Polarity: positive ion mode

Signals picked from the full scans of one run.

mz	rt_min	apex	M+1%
649.640	16.15	4.4e1	-
659.628	16.15	3.8e1	-
427.304	16.15	3.1e1	-
537.525	16.15	2.7e1	-
752.707	16.15	2.4e1	-
710.459	16.15	2.3e1	-
678.680	16.16	5.5e1	-
673.625	16.16	3.5e1	-
615.559	16.16	2.9e1	-
561.522	16.16	2.6e1	-
511.499	16.16	2.2e1	-
565.547	16.17	4.1e1	-
686.647	16.17	3.8e1	-
250.180	16.17	3.8e1	-
508.482	16.17	3.5e1	-
657.612	16.17	3.2e1	-
525.519	16.17	3.1e1	-
684.633	16.17	3.1e1	-
679.700	16.17	2.9e1	-
612.530	16.17	2.9e1	-
182.964	16.17	2.7e1	-
758.726	16.17	2.0e1	-
676.670	16.18	5.1e1	-
338.342	16.18	5.0e1	-
512.513	16.18	4.5e1	45
665.673	16.18	2.9e1	-
714.682	16.18	2.8e1	-
621.618	16.19	5.3e1	-
603.558	16.19	4.1e1	-
677.657	16.19	4.0e1	-
537.512	16.19	3.5e1	-
584.609	16.19	3.4e1	-
699.646	16.19	3.3e1	-
492.443	16.19	2.0e1	-
609.608	16.19	4.3e1	-
600.548	16.19	4.1e1	-
688.677	16.19	4.1e1	-
605.566	16.19	4.1e1	-
698.640	16.19	3.0e1	-
140.993	16.19	2.2e1	-
669.615	16.19	2.0e1	-
594.594	16.20	9.2e1	-
604.579	16.20	7.8e1	-
582.593	16.20	7.0e1	-
524.521	16.20	5.4e1	-
672.632	16.20	4.5e1	-
265.966	16.20	2.9e1	-
606.598	16.21	8.8e1	-
632.612	16.21	7.4e1	-
616.571	16.21	6.0e1	-
709.459	16.21	4.1e1	-
546.504	16.21	3.6e1	-
661.633	16.21	3.4e1	-
704.691	16.21	2.9e1	-
691.674	16.21	2.6e1	-
522.506	16.22	3.5e1	-
570.585	16.22	2.9e1	-
655.599	16.22	2.9e1	-
671.631	16.22	2.7e1	-
719.706	16.22	2.5e1	-
613.532	16.22	2.1e1	-
564.549	16.23	8.4e1	-
578.564	16.23	8.3e1	-
658.623	16.23	6.0e1	-
588.549	16.23	5.7e1	-
623.623	16.23	5.4e1	-
555.570	16.23	3.3e1	-
583.413	16.23	2.8e1	-
550.537	16.24	6.3e1	-
526.535	16.24	4.2e1	-
563.540	16.24	3.7e1	-
673.621	16.24	3.1e1	-
538.523	16.25	6.2e1	-
618.586	16.25	5.9e1	-
647.629	16.25	4.7e1	-
569.597	16.25	3.3e1	-
129.989	16.25	3.2e1	-
610.620	16.25	6.7e1	-
624.641	16.25	5.5e1	-
621.612	16.25	5.1e1	-
634.152	16.25	5.1e1	-
688.664	16.25	4.7e1	-
581.584	16.25	4.5e1	-
591.562	16.25	4.4e1	-
589.542	16.25	3.2e1	-
102.128	16.25	2.4e1	-
754.716	16.25	2.2e1	-
606.592	16.26	7.9e1	-
596.610	16.26	6.9e1	-
579.565	16.26	4.7e1	-
577.554	16.26	4.2e1	-
698.653	16.26	3.3e1	-
575.530	16.26	3.0e1	-
699.641	16.26	2.7e1	-
712.675	16.26	2.2e1	-
616.582	16.27	4.8e1	62
672.647	16.27	4.7e1	-
661.640	16.27	4.6e1	-
686.656	16.27	4.2e1	-
146.982	16.27	4.1e1	-
